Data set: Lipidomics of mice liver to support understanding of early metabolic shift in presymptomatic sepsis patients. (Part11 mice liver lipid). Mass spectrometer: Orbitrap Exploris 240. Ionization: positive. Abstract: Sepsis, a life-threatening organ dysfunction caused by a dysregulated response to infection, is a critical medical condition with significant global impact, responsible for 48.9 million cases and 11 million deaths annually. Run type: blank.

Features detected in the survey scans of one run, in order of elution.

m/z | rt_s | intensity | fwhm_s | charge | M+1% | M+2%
590.550 | 898 | 6.5e4 | 10 | - | - | -
550.843 | 898 | 5.1e4 | 21 | - | - | -
203.086 | 898 | 1.8e5 | 17 | - | - | -
585.443 | 898 | 9.7e4 | 20 | - | - | -
810.718 | 898 | 8.9e4 | 6 | - | - | -
910.664 | 898 | 6.4e4 | 4 | - | - | -
579.361 | 898 | 5.5e4 | 3 | - | - | -
730.535 | 899 | 1.0e5 | 5 | - | - | -
663.164 | 899 | 9.9e4 | 6 | - | - | -
746.558 | 899 | 7.6e4 | 6 | - | - | -
815.596 | 899 | 7.1e4 | 11 | - | - | -
700.520 | 899 | 6.5e4 | 7 | - | - | -
911.665 | 900 | 1.0e5 | 14 | - | - | -
817.276 | 900 | 8.5e4 | 55 | - | - | -
1024.621 | 900 | 5.4e4 | 53 | - | - | -
585.476 | 900 | 5.3e4 | 5 | - | - | -
427.267 | 900 | 5.3e4 | 51 | - | - | -
721.206 | 900 | 1.2e5 | 19 | - | - | -
847.291 | 900 | 9.9e4 | 3 | - | - | -
578.437 | 900 | 7.9e4 | 8 | - | - | -
1040.632 | 900 | 6.3e4 | 51 | - | - | -
778.581 | 901 | 1.1e5 | 7 | - | - | -
933.690 | 901 | 6.3e4 | 7 | - | - | -
840.627 | 901 | 5.6e4 | 9 | - | - | -
549.416 | 902 | 1.0e5 | 16 | - | - | -
604.790 | 902 | 9.4e4 | 7 | - | - | -
284.331 | 902 | 7.0e4 | 56 | - | - | -
937.571 | 902 | 6.7e4 | 53 | - | - | -
557.445 | 902 | 6.5e4 | 26 | - | - | -
953.580 | 902 | 5.3e4 | 8 | - | - | -
760.645 | 902 | 9.4e4 | 6 | - | - | -
756.555 | 902 | 8.7e4 | 13 | - | - | -
712.523 | 902 | 7.3e4 | 5 | - | - | -
726.660 | 902 | 5.3e4 | 12 | - | - | -
309.227 | 902 | 4.8e4 | 5 | - | - | -
788.578 | 903 | 7.4e4 | 15 | - | - | -
441.887 | 903 | 5.7e4 | 6 | - | - | -
327.008 | 903 | 4.8e4 | 5 | - | - | -
767.563 | 903 | 8.0e4 | 11 | - | - | -
672.491 | 903 | 7.3e4 | 22 | - | - | -
